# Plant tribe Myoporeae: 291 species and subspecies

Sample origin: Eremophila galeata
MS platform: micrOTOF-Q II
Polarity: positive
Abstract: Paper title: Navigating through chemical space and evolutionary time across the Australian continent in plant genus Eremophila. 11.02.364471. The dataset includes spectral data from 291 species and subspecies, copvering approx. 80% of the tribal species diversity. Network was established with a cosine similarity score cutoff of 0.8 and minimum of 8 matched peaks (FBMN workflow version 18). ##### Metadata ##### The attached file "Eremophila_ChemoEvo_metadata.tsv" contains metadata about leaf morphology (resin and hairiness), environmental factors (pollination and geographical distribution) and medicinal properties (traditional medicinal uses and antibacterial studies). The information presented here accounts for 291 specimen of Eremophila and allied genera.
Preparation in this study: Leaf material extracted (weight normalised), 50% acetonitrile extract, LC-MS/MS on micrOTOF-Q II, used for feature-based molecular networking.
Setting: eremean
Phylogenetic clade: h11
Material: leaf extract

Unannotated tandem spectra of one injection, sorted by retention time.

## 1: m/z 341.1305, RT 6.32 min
mz[95.088]=4
mz[105.076]=7
mz[107.081]=4
mz[119.086]=4
mz[133.064]=11
mz[137.059]=100
mz[138.062]=13
mz[155.045]=4
mz[159.079]=4
mz[160.052]=4
mz[161.064]=8
mz[163.039]=6
mz[172.058]=4
mz[175.076]=27
mz[187.077]=13
mz[189.152]=4
mz[191.089]=4
mz[199.079]=7
mz[200.076]=6
mz[219.081]=16
mz[231.084]=8
mz[247.071]=15
mz[248.083]=8
mz[251.105]=27
mz[252.104]=5
mz[259.084]=5
mz[260.082]=5
mz[263.100]=7
mz[276.080]=7
mz[277.081]=6
mz[279.100]=14
mz[291.101]=9
mz[292.107]=12
mz[296.111]=7
mz[311.135]=5
mz[323.141]=4

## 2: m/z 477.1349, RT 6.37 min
mz[97.029]=3
mz[135.044]=6
mz[137.053]=2
mz[153.055]=2
mz[163.038]=100
mz[164.039]=11
mz[181.047]=4
mz[203.068]=3
mz[307.082]=5
mz[325.091]=18

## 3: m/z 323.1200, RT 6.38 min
mz[81.034]=5
mz[81.075]=5
mz[95.087]=6
mz[97.028]=14
mz[135.047]=7
mz[135.078]=5
mz[145.031]=17
mz[163.040]=100
mz[164.053]=11
mz[197.163]=5
mz[291.111]=5
mz[308.133]=5

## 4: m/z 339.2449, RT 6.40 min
mz[81.070]=9
mz[91.054]=5
mz[93.077]=8
mz[95.083]=12
mz[105.069]=13
mz[107.084]=12
mz[109.098]=16
mz[119.083]=10
mz[121.103]=8
mz[123.117]=8
mz[133.064]=9
mz[133.103]=7
mz[135.114]=8
mz[137.059]=100
mz[145.104]=5
mz[161.063]=18
mz[163.114]=7
mz[173.143]=5
mz[175.076]=19
mz[187.075]=8
mz[199.075]=8
mz[201.166]=7
mz[219.080]=12
mz[247.082]=11
mz[248.080]=9
mz[251.104]=29
mz[252.116]=6
mz[259.076]=6
mz[260.085]=6
mz[263.103]=6
mz[277.091]=6
mz[279.105]=13
mz[280.107]=7
mz[291.101]=12
mz[292.108]=9
mz[311.136]=6

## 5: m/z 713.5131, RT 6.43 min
mz[149.137]=4
mz[275.240]=4
mz[303.233]=12
mz[304.228]=4
mz[319.220]=5
mz[321.246]=20
mz[322.264]=6
mz[339.255]=100
mz[339.367]=7
mz[340.254]=30

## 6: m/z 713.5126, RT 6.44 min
mz[303.228]=15
mz[321.242]=15
mz[322.248]=4
mz[337.096]=6
mz[339.253]=100
mz[340.258]=25
mz[341.285]=3
mz[341.340]=3
mz[357.262]=3
mz[500.160]=3
mz[677.498]=3
mz[678.515]=3

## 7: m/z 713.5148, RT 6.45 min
mz[285.220]=3
mz[303.232]=8
mz[304.232]=2
mz[321.244]=18
mz[322.248]=3
mz[339.253]=100
mz[340.257]=19
mz[341.258]=4
mz[357.271]=3

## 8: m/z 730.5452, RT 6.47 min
mz[211.165]=11
mz[212.155]=6
mz[223.121]=5
mz[303.223]=5
mz[339.250]=100
mz[340.254]=19
mz[355.131]=7
mz[357.263]=5
mz[357.328]=5
mz[374.287]=35
mz[375.296]=7
mz[389.093]=6

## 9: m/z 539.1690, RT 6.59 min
mz[133.066]=6
mz[151.076]=17
mz[161.060]=26
mz[163.037]=35
mz[165.048]=6
mz[177.056]=8
mz[179.070]=100
mz[180.073]=15
mz[181.051]=55
mz[182.065]=7
mz[197.080]=54
mz[198.087]=13
mz[294.163]=4

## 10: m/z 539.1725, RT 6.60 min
mz[109.065]=6
mz[133.066]=8
mz[135.047]=4
mz[151.077]=19
mz[161.059]=11
mz[162.070]=6
mz[163.039]=57
mz[164.042]=7
mz[177.053]=4
mz[179.071]=100
mz[180.068]=13
mz[181.050]=50
mz[182.055]=8
mz[197.080]=69
mz[198.082]=11
mz[199.081]=9
mz[321.232]=4
mz[323.183]=5
mz[324.100]=4
mz[341.133]=6

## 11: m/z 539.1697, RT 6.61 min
mz[81.070]=4
mz[109.066]=5
mz[116.071]=3
mz[133.069]=4
mz[151.075]=16
mz[161.060]=16
mz[162.062]=3
mz[163.040]=36
mz[169.083]=6
mz[177.052]=7
mz[179.070]=100
mz[180.075]=11
mz[181.051]=41
mz[182.052]=6
mz[189.086]=3
mz[197.079]=50
mz[197.159]=4
mz[198.088]=6
mz[306.177]=4
mz[359.107]=7
mz[377.137]=3

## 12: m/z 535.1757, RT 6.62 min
mz[133.055]=3
mz[145.027]=3
mz[161.059]=3
mz[163.040]=4
mz[177.055]=100
mz[178.056]=7
mz[179.068]=15
mz[195.066]=4
mz[197.081]=4
mz[211.170]=7
mz[321.092]=5
mz[339.111]=10
mz[340.124]=3

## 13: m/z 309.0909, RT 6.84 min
mz[83.053]=4
mz[85.027]=3
mz[89.041]=2
mz[111.044]=2
mz[117.037]=4
mz[129.053]=3
mz[135.045]=6
mz[145.028]=16
mz[149.137]=2
mz[163.039]=100
mz[164.043]=13
mz[183.141]=3

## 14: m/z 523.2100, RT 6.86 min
mz[79.055]=6
mz[81.071]=6
mz[93.070]=23
mz[107.086]=31
mz[109.027]=7
mz[119.085]=5
mz[121.102]=100
mz[122.104]=8
mz[127.035]=15
mz[139.111]=6
mz[145.047]=7
mz[149.058]=16
mz[149.096]=67
mz[163.038]=7
mz[167.105]=20
mz[173.159]=6
mz[177.057]=33
mz[178.063]=5
mz[195.066]=13
mz[211.082]=7
mz[279.136]=7
mz[283.148]=6
mz[287.135]=6
mz[293.139]=20
mz[293.275]=6
mz[297.158]=8
mz[311.152]=28
mz[312.158]=9
mz[315.149]=6
mz[315.198]=6
mz[325.141]=19
mz[325.189]=6
mz[326.137]=7
mz[343.150]=18
mz[487.207]=5
mz[505.212]=11

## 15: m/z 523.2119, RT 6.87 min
mz[79.053]=5
mz[81.034]=6
mz[85.027]=7
mz[93.070]=40
mz[95.087]=6
mz[97.027]=8
mz[105.069]=12
mz[107.088]=14
mz[109.026]=8
mz[121.101]=100
mz[122.104]=14
mz[127.034]=13
mz[131.086]=7
mz[145.051]=7
mz[149.064]=12
mz[149.097]=53
mz[167.105]=30
mz[177.057]=25
mz[187.101]=5
mz[195.063]=24
mz[229.083]=5
mz[269.118]=7
mz[279.121]=5
mz[287.124]=7
mz[293.139]=16
mz[294.142]=5
mz[297.147]=17
mz[311.148]=44
mz[312.152]=8
mz[315.152]=9
mz[325.141]=17
mz[333.198]=7
mz[343.153]=18
mz[361.164]=7
mz[496.284]=7
mz[505.203]=8

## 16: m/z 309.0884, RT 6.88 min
mz[77.036]=3
mz[83.051]=4
mz[93.068]=4
mz[93.095]=3
mz[109.063]=3
mz[117.036]=3
mz[121.100]=3
mz[135.046]=12
mz[145.028]=10
mz[149.093]=4
mz[163.039]=100
mz[164.039]=11

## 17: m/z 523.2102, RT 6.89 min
mz[93.072]=18
mz[97.027]=7
mz[99.048]=5
mz[107.086]=20
mz[109.028]=6
mz[119.085]=10
mz[121.101]=100
mz[122.100]=12
mz[127.043]=7
mz[131.086]=7
mz[139.109]=9
mz[145.050]=7
mz[149.062]=10
mz[149.096]=47
mz[150.094]=7
mz[163.035]=5
mz[163.121]=5
mz[167.106]=20
mz[175.034]=5
mz[177.058]=24
mz[177.096]=9
mz[195.063]=18
mz[211.127]=4
mz[229.087]=5
mz[242.094]=5
mz[287.127]=9
mz[293.137]=21
mz[293.280]=5
mz[297.139]=7
mz[307.131]=6
mz[311.152]=30
mz[312.148]=14
mz[315.157]=6
mz[325.137]=7
mz[343.145]=19
mz[505.207]=7

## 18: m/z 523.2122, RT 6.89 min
mz[79.052]=7
mz[85.030]=11
mz[93.070]=39
mz[99.050]=7
mz[107.086]=22
mz[109.029]=7
mz[119.081]=5
mz[121.101]=100
mz[122.103]=7
mz[125.058]=6
mz[127.041]=7
mz[139.114]=7
mz[145.050]=9
mz[149.061]=19
mz[149.095]=61
mz[150.104]=5
mz[162.097]=6
mz[163.072]=6
mz[167.106]=28
mz[175.044]=6
mz[177.053]=50
mz[189.048]=7
mz[195.066]=25
mz[219.093]=6
mz[279.136]=7
mz[287.130]=11
mz[293.138]=38
mz[297.148]=13
mz[309.125]=7
mz[311.150]=40
mz[312.149]=6
mz[315.165]=12
mz[325.146]=16
mz[326.138]=6
mz[343.151]=22
mz[344.170]=5

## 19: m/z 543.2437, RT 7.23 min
mz[81.070]=13
mz[93.069]=23
mz[95.086]=8
mz[107.084]=13
mz[109.027]=9
mz[121.065]=8
mz[121.101]=76
mz[122.102]=10
mz[123.118]=35
mz[127.048]=9
mz[145.106]=8
mz[149.059]=14
mz[149.093]=39
mz[150.100]=9
mz[167.107]=41
mz[169.122]=100
mz[170.123]=9
mz[175.040]=8
mz[177.053]=83
mz[178.064]=13
mz[179.071]=57
mz[180.069]=14
mz[195.059]=11
mz[197.084]=17
mz[229.151]=7
mz[293.134]=10
mz[293.170]=14
mz[311.153]=46
mz[312.160]=8
mz[313.166]=7
mz[327.154]=12
mz[331.175]=30
mz[332.171]=8
mz[489.212]=16
mz[490.208]=8
mz[507.228]=8

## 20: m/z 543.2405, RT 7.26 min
mz[81.070]=11
mz[93.071]=8
mz[95.088]=4
mz[99.043]=4
mz[107.086]=7
mz[119.085]=6
mz[121.101]=29
mz[123.116]=48
mz[127.037]=10
mz[141.127]=4
mz[149.060]=8
mz[149.094]=19
mz[150.100]=10
mz[151.111]=9
mz[159.043]=10
mz[167.106]=8
mz[169.121]=100
mz[170.125]=15
mz[175.038]=14
mz[177.055]=73
mz[178.059]=11
mz[179.069]=26
mz[195.067]=10
mz[197.082]=8
mz[265.147]=5
mz[293.132]=5
mz[295.145]=5
mz[311.152]=14
mz[313.161]=12
mz[317.169]=5
mz[327.156]=8
mz[331.175]=34
mz[332.187]=7
mz[345.171]=11
mz[471.204]=5
mz[489.216]=11

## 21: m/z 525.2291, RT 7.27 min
mz[79.054]=9
mz[81.071]=10
mz[85.028]=5
mz[93.070]=17
mz[107.086]=10
mz[121.101]=72
mz[122.102]=5
mz[123.115]=25
mz[127.045]=10
mz[149.057]=15
mz[149.095]=37
mz[151.110]=18
mz[159.051]=7
mz[161.058]=6
mz[167.069]=6
mz[167.107]=24
mz[169.122]=63
mz[175.038]=33
mz[177.054]=100
mz[178.058]=12
mz[179.072]=48
mz[195.070]=11
mz[197.080]=7
mz[253.115]=5
mz[293.140]=18
mz[295.153]=8
mz[297.140]=5
mz[311.146]=23
mz[313.179]=7
mz[327.166]=5
mz[331.180]=26
mz[332.173]=6
mz[345.179]=8
mz[471.195]=5
mz[489.214]=15
mz[507.220]=6

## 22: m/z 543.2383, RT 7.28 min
mz[81.069]=15
mz[93.072]=6
mz[107.085]=8
mz[109.028]=6
mz[121.101]=30
mz[122.104]=5
mz[123.117]=38
mz[127.040]=7
mz[149.061]=9
mz[149.095]=18
mz[151.111]=20
mz[159.044]=5
mz[167.105]=13
mz[169.122]=100
mz[170.125]=12
mz[175.040]=18
mz[177.054]=84
mz[178.056]=7
mz[179.069]=32
mz[187.132]=6
mz[195.065]=7
mz[197.082]=10
mz[197.122]=5
mz[293.142]=5
mz[295.152]=6
mz[311.149]=23
mz[313.170]=7
mz[317.174]=5
mz[327.153]=7
mz[331.175]=35
mz[332.180]=5
mz[345.163]=6
mz[345.220]=7
mz[346.169]=5
mz[489.222]=11
mz[507.214]=8

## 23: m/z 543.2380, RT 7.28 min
mz[81.069]=13
mz[93.072]=13
mz[97.098]=4
mz[107.083]=6
mz[109.098]=4
mz[121.101]=27
mz[123.115]=36
mz[127.039]=5
mz[141.125]=6
mz[149.060]=12
mz[149.096]=20
mz[151.111]=6
mz[159.040]=7
mz[167.106]=18
mz[169.121]=100
mz[170.126]=10
mz[175.038]=17
mz[177.055]=69
mz[178.058]=10
mz[179.069]=31
mz[195.065]=8
mz[197.077]=9
mz[277.138]=4
mz[283.152]=4
mz[293.133]=6
mz[295.150]=8
mz[299.160]=6
mz[311.148]=21
mz[313.167]=10
mz[327.157]=6
mz[331.172]=24
mz[332.170]=6
mz[345.168]=11
mz[471.208]=5
mz[489.205]=11
mz[507.229]=7

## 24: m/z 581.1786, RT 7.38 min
mz[117.034]=7
mz[163.038]=100
mz[164.042]=11
mz[165.050]=5
mz[179.072]=8
mz[181.050]=9
mz[307.085]=11
mz[325.093]=11

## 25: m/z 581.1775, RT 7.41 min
mz[81.032]=5
mz[163.039]=100
mz[164.041]=16
mz[179.068]=13
mz[181.054]=9
mz[308.091]=5
mz[325.084]=9

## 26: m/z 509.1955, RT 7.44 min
mz[163.039]=100
mz[164.042]=13
mz[175.058]=3
mz[179.081]=4
mz[181.045]=4
mz[185.116]=15
mz[307.076]=5
mz[325.094]=21

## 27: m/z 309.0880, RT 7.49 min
mz[83.047]=3
mz[89.039]=2
mz[95.083]=3
mz[107.063]=3
mz[117.039]=2
mz[121.098]=4
mz[133.100]=2
mz[135.043]=18
mz[135.112]=3
mz[145.028]=12
mz[163.039]=100
mz[164.042]=9

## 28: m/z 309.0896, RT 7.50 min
mz[81.068]=2
mz[89.038]=2
mz[93.067]=3
mz[117.033]=6
mz[119.080]=2
mz[135.043]=12
mz[135.124]=2
mz[136.055]=2
mz[145.028]=15
mz[163.039]=100
mz[164.041]=13
mz[173.129]=3

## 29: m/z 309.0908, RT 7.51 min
mz[83.049]=5
mz[89.038]=5
mz[105.071]=3
mz[107.052]=2
mz[117.034]=7
mz[135.043]=14
mz[145.028]=12
mz[163.039]=100
mz[164.042]=10

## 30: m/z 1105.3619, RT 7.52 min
mz[177.055]=15
mz[179.068]=12
mz[195.065]=39
mz[196.073]=10
mz[197.079]=38
mz[323.106]=6
mz[339.124]=9
mz[341.124]=11
mz[359.146]=4
mz[373.123]=16
mz[374.134]=7
mz[391.140]=100
mz[392.144]=16
mz[393.151]=4
mz[517.220]=4
mz[535.169]=5
mz[536.192]=4
mz[553.185]=33
mz[554.192]=7
mz[713.275]=7
mz[729.194]=3
